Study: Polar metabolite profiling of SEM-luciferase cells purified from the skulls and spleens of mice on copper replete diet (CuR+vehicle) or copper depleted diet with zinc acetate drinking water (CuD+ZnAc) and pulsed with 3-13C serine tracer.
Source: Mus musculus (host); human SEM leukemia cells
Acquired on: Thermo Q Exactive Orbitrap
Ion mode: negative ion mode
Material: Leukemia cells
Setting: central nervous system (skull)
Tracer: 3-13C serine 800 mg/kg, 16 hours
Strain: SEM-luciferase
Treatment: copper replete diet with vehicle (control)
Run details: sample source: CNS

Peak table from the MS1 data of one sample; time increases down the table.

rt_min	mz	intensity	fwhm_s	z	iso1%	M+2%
7.94	234.981	6.6e5	15	-	-	-
7.94	167.005	6.0e5	10	-	-	-
7.94	419.065	5.9e5	10	-	-	-
7.94	85.005	5.6e5	16	-	-	-
7.94	347.027	5.5e5	19	-	-	-
7.94	354.058	5.3e5	16	-	-	-
7.94	137.941	5.0e5	17	-	-	-
7.94	126.020	4.5e5	17	-	-	-
7.94	110.025	3.6e5	15	-	-	-
7.96	435.080	2.9e6	16	1	28	-
7.96	123.999	2.1e6	26	-	-	-
7.96	199.983	1.9e6	25	-	-	-
7.96	335.063	1.4e6	14	-	-	-
7.96	404.016	1.2e6	9	-	-	-
7.96	383.987	1.2e6	13	-	-	-
7.96	295.886	9.6e5	11	-	-	-
7.96	449.076	7.8e5	14	-	-	-
7.96	297.884	6.8e5	14	-	-	-
7.96	197.023	6.7e5	11	-	-	-
7.96	603.058	5.8e5	7	-	-	-
7.96	700.121	4.7e5	8	-	-	-
7.96	221.083	4.2e5	9	-	-	-
7.96	410.092	3.9e5	11	-	-	-
7.98	303.467	9.0e5	13	-	-	-
7.98	512.105	8.7e5	9	-	-	-
7.98	287.042	6.8e5	16	-	-	-
7.98	95.980	5.6e5	9	-	-	-
7.98	487.050	4.4e5	8	-	-	-
7.98	183.013	4.0e5	10	-	-	-
7.98	453.090	3.6e5	11	-	-	-
7.98	381.050	3.4e5	9	-	-	-
7.98	441.090	2.7e5	9	-	-	-
7.98	109.041	2.4e5	8	-	-	-
8.00	374.116	4.3e6	13	1	21	-
8.00	255.234	2.0e6	21	1	21	-
8.00	331.052	1.3e6	18	-	-	-
8.00	521.082	9.3e5	11	-	-	-
8.00	340.205	8.9e5	13	-	-	-
8.00	461.076	7.6e5	13	-	-	-
8.00	368.039	5.8e5	7	-	-	-
8.00	251.078	5.2e5	10	-	-	-
8.00	151.527	4.1e5	9	-	-	-
8.00	202.030	3.5e5	13	-	-	-
8.00	721.181	3.4e5	7	-	-	-
8.02	538.084	3.6e6	9	1	21	-
8.02	189.005	1.8e6	32	-	-	-
8.02	365.038	1.5e6	22	-	-	-
8.02	493.054	9.8e5	8	-	-	-
8.02	78.959	7.1e5	7	-	-	-
8.02	699.086	7.0e5	6	-	-	-
8.02	556.096	6.1e5	8	-	-	-
8.02	112.052	5.6e5	13	-	-	-
8.02	166.015	5.3e5	9	-	-	-
8.02	84.009	3.8e5	14	-	-	-
8.02	100.041	3.5e5	14	-	-	-
8.02	130.088	3.2e5	9	-	-	-
8.02	86.516	2.9e5	6	-	-	-
8.04	203.020	1.8e6	13	-	-	-
8.04	381.112	1.4e6	9	-	-	-
8.04	544.071	1.1e6	8	-	-	-
8.04	576.033	1.1e6	7	-	-	-
8.04	478.070	7.6e5	8	-	-	-
8.04	102.056	7.3e5	17	-	-	-
8.04	229.987	7.0e5	11	-	-	-
8.04	340.062	6.4e5	16	-	-	-
8.04	136.041	6.3e5	18	-	-	-
8.04	181.967	6.3e5	7	-	-	-
8.04	331.057	6.0e5	5	-	-	-
8.05	316.035	2.0e6	9	-	-	-
8.05	163.062	1.9e6	13	-	-	-
8.05	134.048	1.6e6	15	-	-	-
8.05	135.946	1.6e6	21	-	-	-
8.05	283.265	1.4e6	14	-	-	-
8.05	80.965	1.3e6	17	-	-	-
8.05	293.177	1.1e6	17	-	-	-
8.05	350.976	1.1e6	18	-	-	-
8.05	121.030	9.9e5	16	-	-	-
8.05	803.156	9.3e5	6	-	-	-
8.05	550.147	7.3e5	6	-	-	-
8.05	166.055	7.0e5	15	-	-	-
8.05	164.012	6.9e5	7	-	-	-
8.05	168.043	6.8e5	9	-	-	-
8.05	129.039	5.8e5	8	-	-	-
8.05	76.970	5.7e5	14	-	-	-
8.05	305.066	4.8e5	15	-	-	-
8.05	147.050	4.8e5	11	-	-	-
8.05	116.072	4.6e5	11	-	-	-
8.05	153.993	4.3e5	8	-	-	-
8.05	276.037	4.1e5	15	-	-	-
8.05	334.047	3.5e5	5	-	-	-
8.07	124.003	2.4e6	3	-	-	-
8.07	698.084	2.1e6	9	-	-	-
8.07	254.035	1.7e6	7	-	-	-
8.07	499.130	1.4e6	6	-	-	-
8.07	165.020	1.2e6	16	-	-	-
8.07	110.991	1.1e6	24	-	-	-
8.07	429.050	7.6e5	9	-	-	-
8.09	119.035	4.1e6	15	-	-	-
8.09	721.105	2.9e6	8	-	-	-
8.09	127.052	2.3e6	7	-	-	-
